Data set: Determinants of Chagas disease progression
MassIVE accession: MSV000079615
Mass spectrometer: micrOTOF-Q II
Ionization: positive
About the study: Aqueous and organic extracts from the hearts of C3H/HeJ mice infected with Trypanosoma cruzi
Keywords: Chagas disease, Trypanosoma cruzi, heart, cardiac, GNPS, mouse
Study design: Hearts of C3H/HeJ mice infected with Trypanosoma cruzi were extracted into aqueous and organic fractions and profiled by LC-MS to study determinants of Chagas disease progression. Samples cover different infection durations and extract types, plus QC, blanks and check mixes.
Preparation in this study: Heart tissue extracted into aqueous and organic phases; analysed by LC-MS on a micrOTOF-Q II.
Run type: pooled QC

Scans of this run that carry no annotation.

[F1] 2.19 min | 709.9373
129.1061(100)
226.1214(24)
244.1319(22)
355.1590(22)
635.3257(24)
635.5252(54)
635.7285(33)
638.7342(21)
655.5504(38)
655.7495(79)
655.9499(80)
656.1476(38)
656.3539(49)
658.3371(23)

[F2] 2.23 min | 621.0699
129.1056(22)
269.9394(11)
287.9483(11)
289.9458(14)
331.9574(17)
393.9739(20)
413.9773(19)
415.9739(15)
455.9873(17)
475.9901(26)
477.9903(35)
540.0060(100)
541.0070(13)
558.0176(32)

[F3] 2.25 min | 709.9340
129.1065(100)
226.1223(29)
240.1322(28)
635.3292(38)
636.1319(26)
638.5421(22)
638.7302(30)
638.9351(26)
652.3386(34)
655.7398(60)
655.9511(57)
656.1552(36)
656.3577(42)
706.2177(32)

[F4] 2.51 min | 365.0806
95.0892(16)
102.0944(26)
123.1206(30)
143.0935(18)
145.0511(45)
184.1271(12)
193.1385(17)
202.1130(100)
284.1898(36)
285.1839(45)
297.6963(25)
302.1952(24)
324.2161(17)
325.2197(16)

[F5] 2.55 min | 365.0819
102.0961(31)
123.1211(40)
143.0937(19)
145.0535(25)
202.1123(100)
228.1277(17)
245.1523(30)
284.1857(32)
284.6855(24)
285.1880(47)
302.2040(20)
314.7172(14)
324.2125(24)
345.2490(24)

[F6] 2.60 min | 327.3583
99.0438(9)
102.0938(20)
121.1054(13)
123.1221(12)
143.0984(25)
145.0514(74)
146.0607(11)
202.1088(100)
228.1324(12)
245.1454(11)
284.1873(17)
285.1874(17)
285.2804(10)
324.2215(20)

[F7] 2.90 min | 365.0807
101.0296(11)
102.0981(17)
123.1219(27)
124.1193(23)
145.0518(39)
202.1124(100)
203.1099(15)
228.1190(16)
245.1559(20)
250.1510(14)
284.1852(18)
285.1848(20)
302.1959(16)
324.2179(24)

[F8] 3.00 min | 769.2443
110.0751(49)
120.0848(25)
129.1041(100)
149.0795(23)
187.1484(27)
197.1289(22)
251.1495(24)
260.1083(58)
373.1859(26)
453.8108(26)
604.3835(22)
668.9069(35)
669.4266(24)
733.4492(25)

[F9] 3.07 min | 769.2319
110.0736(42)
120.0828(36)
129.1054(100)
187.1473(25)
209.0880(21)
215.1475(27)
226.1097(22)
251.1503(19)
260.1118(44)
300.1258(20)
373.1904(35)
453.7947(21)
732.9532(21)
752.5004(27)

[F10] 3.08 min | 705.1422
101.0721(22)
110.0738(50)
120.0821(26)
129.1047(100)
136.0821(30)
187.1479(22)
214.1553(22)
215.1418(25)
260.1087(54)
454.2982(25)
604.3857(42)
604.8846(21)
668.9113(22)
669.4061(24)

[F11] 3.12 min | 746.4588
102.0604(19)
120.0825(84)
127.0891(20)
129.1030(100)
136.0818(37)
169.1332(21)
199.1037(24)
201.1237(19)
226.1239(28)
227.0995(19)
249.1274(21)
331.1593(22)
373.2277(18)
603.3273(15)

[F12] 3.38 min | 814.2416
110.0735(36)
120.0836(79)
129.1049(100)
136.0748(20)
157.0993(13)
159.0956(17)
181.1007(14)
229.0872(13)
239.1192(14)
240.1333(16)
245.0899(16)
258.1555(15)
272.1234(13)
300.1302(14)

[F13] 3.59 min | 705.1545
102.0562(24)
110.0727(43)
120.0843(88)
129.1047(100)
136.0789(42)
159.0930(32)
223.1066(27)
231.1315(22)
235.1210(28)
275.1664(21)
299.1748(23)
394.2324(22)
443.2594(39)
650.3423(31)

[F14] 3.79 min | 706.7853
91.0530(13)
110.0733(42)
120.0834(40)
129.1033(100)
136.0788(15)
159.0903(24)
195.0913(15)
215.1379(12)
226.1254(14)
231.1259(19)
243.1348(15)
254.1540(12)
257.1934(12)
260.1063(13)

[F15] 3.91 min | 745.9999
104.0546(18)
110.0736(32)
120.0838(80)
129.1061(100)
130.0722(17)
136.0791(47)
159.0903(23)
169.1006(16)
201.1209(29)
213.0892(20)
240.1455(16)
258.1487(18)
268.1361(16)
314.1752(16)

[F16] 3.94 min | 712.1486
101.0732(24)
102.0579(16)
110.0773(32)
120.0844(100)
129.1047(87)
136.0791(45)
159.0922(32)
201.1203(22)
215.1434(22)
217.1101(18)
325.1846(27)
355.1730(17)
365.2030(18)
616.3298(22)

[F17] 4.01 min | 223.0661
134.0221(3)
151.0267(5)
162.9707(5)
169.0426(10)
180.9849(4)
191.0050(58)
192.0113(5)
193.0125(4)
196.9803(4)
207.0331(52)
208.0315(9)
209.0141(100)
210.0132(15)
211.0132(6)

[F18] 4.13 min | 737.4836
110.0747(60)
120.0838(59)
129.1066(100)
130.0692(29)
136.0780(51)
159.0967(26)
201.1207(27)
217.1065(20)
225.1233(23)
229.1314(21)
231.1210(21)
240.1249(18)
243.1343(20)
423.2372(18)

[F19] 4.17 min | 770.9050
110.0746(62)
115.0928(18)
120.0833(85)
129.1050(100)
136.0793(37)
159.0933(37)
171.0843(15)
197.1359(19)
228.1243(16)
231.1274(24)
241.0874(14)
252.1098(17)
326.1797(14)
474.2506(16)

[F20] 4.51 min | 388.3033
102.0927(6)
144.1062(5)
202.1149(4)
228.1251(5)
311.2214(12)
331.1003(4)
388.3053(100)

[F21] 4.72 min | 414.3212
95.0873(8)
101.0262(7)
144.1025(12)
193.1392(9)
202.1013(9)
253.2200(5)
285.1872(4)
309.9513(6)
347.1837(5)
384.7219(8)
414.3238(100)

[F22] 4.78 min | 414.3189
91.0551(6)
107.0883(17)
119.0894(100)
120.0904(9)
133.0679(3)
135.0827(15)

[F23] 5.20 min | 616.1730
361.2627(1)
497.1415(2)
498.1464(9)
499.1481(1)
543.1517(2)
544.1665(1)
555.1593(5)
556.1694(3)
557.1602(50)
558.1624(27)
559.1653(3)
601.1647(1)
614.1830(9)
616.1730(100)

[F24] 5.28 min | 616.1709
369.2037(2)
462.6572(1)
498.1448(4)
499.1708(2)
543.1517(1)
555.1696(1)
556.1699(2)
557.1631(52)
558.1613(26)
559.1682(4)
614.1801(6)
616.1748(100)

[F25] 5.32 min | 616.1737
351.0601(1)
498.1525(3)
499.1560(2)
539.9907(1)
555.1657(3)
556.1691(2)
557.1606(42)
558.1630(16)
559.1671(4)
614.1742(7)
616.1754(100)

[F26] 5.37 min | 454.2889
98.9867(3)
282.2825(10)
283.2921(4)
313.2755(100)
314.2773(18)
431.2488(2)

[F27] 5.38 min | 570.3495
95.0846(4)
104.1086(33)
125.0020(28)
183.1063(4)
184.0762(100)
185.0804(5)
258.1095(9)
313.2683(8)
356.1183(5)
387.3009(5)
552.3490(18)
553.3422(4)
568.3197(5)
570.3561(43)

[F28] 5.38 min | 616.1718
455.9777(1)
498.1507(4)
499.1723(2)
500.1507(1)
540.0160(2)
543.1501(2)
544.1515(2)
555.1647(4)
556.1587(3)
557.1645(42)
558.1642(14)
559.1591(5)
614.1749(7)
616.1761(100)

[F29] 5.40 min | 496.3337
104.1103(23)
125.0029(13)
184.0784(100)
185.0792(6)
258.1139(5)
313.2758(11)
314.2781(2)
478.3295(13)
479.3308(4)
496.3398(34)

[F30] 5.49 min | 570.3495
86.0987(4)
104.1090(24)
105.1092(4)
125.0003(37)
159.1204(3)
163.0132(3)
184.0757(100)
185.0788(10)
552.3433(7)
553.3428(3)
570.3550(11)

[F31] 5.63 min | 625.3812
245.9389(3)
274.9318(5)
289.9468(3)
331.9492(4)
351.9638(4)
413.9808(4)
415.9710(4)
455.9798(7)
475.9873(6)
477.9967(9)
540.0032(23)
558.0087(8)
622.0289(100)
623.0333(30)

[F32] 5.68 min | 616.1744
498.1457(6)
499.1537(5)
543.1289(5)
555.1648(6)
556.1600(3)
557.1669(48)
558.1667(17)
559.1544(6)
614.1805(5)
616.1758(100)

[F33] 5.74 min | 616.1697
452.2545(4)
471.2383(5)
497.1494(5)
498.1471(3)
540.0100(3)
543.1652(4)
555.1735(7)
556.1555(3)
557.1607(58)
558.1623(20)
559.1667(7)
606.6713(5)
614.1744(6)
616.1766(100)

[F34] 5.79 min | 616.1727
477.9702(5)
498.1694(8)
499.1430(4)
539.9988(4)
543.1456(4)
555.1494(3)
557.1639(59)
558.1603(21)
559.1780(4)
614.1773(9)
616.1772(100)

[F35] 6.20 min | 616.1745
498.1531(6)
540.0173(12)
555.1733(5)
557.1659(56)
558.1644(18)
559.1660(6)
560.1548(8)
612.0526(7)
613.8958(11)
614.1846(7)
616.1771(100)

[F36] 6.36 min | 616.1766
498.1555(6)
555.1600(11)
557.1676(60)
558.1680(19)
559.1792(17)
614.1794(5)
616.1770(100)

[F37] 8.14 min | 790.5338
91.0605(6)
105.0707(5)
117.0733(6)
184.0749(36)
265.2549(11)
308.2953(6)
339.2917(22)
340.2976(6)
354.2792(11)
385.2705(6)
646.4875(6)
649.5188(100)
650.5204(50)
651.5203(14)

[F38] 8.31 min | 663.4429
171.0265(5)
251.0384(7)
327.0746(8)
383.1429(20)
384.1450(5)
439.2035(41)
440.2060(12)
495.2663(100)
496.2711(39)
551.3286(46)
552.3262(23)
553.3363(7)
607.3871(18)
608.3839(9)

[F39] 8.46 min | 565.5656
281.3005(13)
282.2831(100)
283.2859(26)
299.3087(14)
300.3152(4)
309.3292(14)
310.3147(90)
311.3149(22)
312.3087(3)
313.8720(3)
327.3333(14)
328.3387(3)

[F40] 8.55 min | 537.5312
254.2609(2)
281.2990(15)
282.2840(100)
283.2870(15)
284.2887(3)
299.3134(10)
310.3108(3)

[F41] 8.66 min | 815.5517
117.1051(3)
206.1521(4)
302.2053(4)
331.2228(4)
389.2457(6)
564.3702(4)
602.4803(4)
621.4200(5)
622.4089(6)
737.5178(8)
753.4548(4)
813.6146(4)
813.9818(4)
815.5588(100)

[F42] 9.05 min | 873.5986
206.1430(4)
215.1488(2)
244.1604(2)
264.1812(2)
273.1837(3)
389.2479(3)
447.2961(3)
505.3357(2)
563.3781(3)
621.4108(3)
679.4648(3)
871.1419(2)
871.6235(5)
873.6027(100)

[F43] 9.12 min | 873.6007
215.1539(3)
244.1715(2)
273.1969(2)
302.2106(2)
313.2035(2)
389.2537(3)
448.2936(2)
563.3668(2)
564.3860(2)
622.4158(2)
870.5532(2)
871.1152(2)
871.6467(4)
873.6063(100)

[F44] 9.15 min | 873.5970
750.5190(6)
832.9070(6)
873.6008(100)

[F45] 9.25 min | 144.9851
103.9602(16)
105.9555(10)
121.9692(100)
122.9692(4)
123.9665(22)
131.9639(8)
133.9608(3)

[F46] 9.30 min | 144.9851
103.9589(23)
105.9590(4)
121.9696(100)
122.9681(4)
123.9681(33)
131.9633(20)
133.9582(6)

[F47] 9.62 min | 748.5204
91.0618(10)
93.0739(8)
106.0721(9)
119.0915(8)
189.1292(7)
266.2874(41)
267.2984(11)
279.2695(26)
280.2778(10)
354.2800(10)
355.2752(9)
364.2661(22)
385.2750(100)
386.2811(31)

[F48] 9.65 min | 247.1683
124.0916(100)
125.0904(13)
148.0862(35)
149.1151(5)
